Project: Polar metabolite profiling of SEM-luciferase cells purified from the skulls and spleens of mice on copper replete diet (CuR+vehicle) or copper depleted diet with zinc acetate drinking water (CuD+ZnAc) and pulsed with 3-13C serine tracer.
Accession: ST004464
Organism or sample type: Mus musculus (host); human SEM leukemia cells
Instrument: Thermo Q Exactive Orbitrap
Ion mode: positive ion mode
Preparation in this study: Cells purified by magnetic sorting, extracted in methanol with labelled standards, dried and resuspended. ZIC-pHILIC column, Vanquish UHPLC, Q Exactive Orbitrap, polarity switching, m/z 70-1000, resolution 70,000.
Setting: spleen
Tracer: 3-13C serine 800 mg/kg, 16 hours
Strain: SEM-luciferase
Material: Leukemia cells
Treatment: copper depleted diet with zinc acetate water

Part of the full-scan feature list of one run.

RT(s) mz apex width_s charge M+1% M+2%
324 90.055 3.6e5 37 - - -
324 141.065 1.8e5 31 - - -
324 188.127 1.1e5 74 - - -
324 222.146 1.1e5 37 - - -
324 443.308 9.9e4 50 - - -
324 527.401 9.3e4 18 - - -
324 433.305 9.2e4 61 - - -
324 384.291 9.0e4 14 - - -
324 144.138 8.8e4 9 - - -
324 121.062 8.7e4 31 - - -
324 250.982 7.5e4 13 - - -
324 162.075 7.3e4 24 - - -
325 130.164 1.3e5 8 - - -
325 343.279 9.1e4 5 - - -
325 853.863 8.7e4 6 - - -
325 228.118 8.5e4 37 - - -
325 215.136 6.8e4 10 - - -
325 172.096 6.7e4 16 - - -
326 752.374 1.2e5 53 - - -
326 233.910 1.0e5 36 - - -
326 235.908 9.1e4 34 - - -
326 256.257 7.7e4 24 - - -
326 149.059 7.7e4 10 - - -
326 745.523 6.8e4 9 - - -
327 143.081 7.4e5 30 - - -
327 410.051 6.2e5 5 - - -
327 294.072 5.2e5 8 - - -
327 276.062 4.3e5 6 - - -
327 240.045 2.7e5 7 - - -
327 159.076 1.4e5 25 - - -
327 224.110 9.8e4 25 - - -
327 213.096 9.5e4 21 - - -
327 408.091 8.9e4 21 - - -
327 198.111 8.4e4 8 - - -
327 224.125 8.3e4 20 - - -
327 149.117 7.9e4 13 - - -
327 136.111 7.7e4 34 - - -
328 320.064 9.6e4 23 - - -
328 104.059 9.0e4 22 - - -
328 160.096 7.6e4 17 - - -
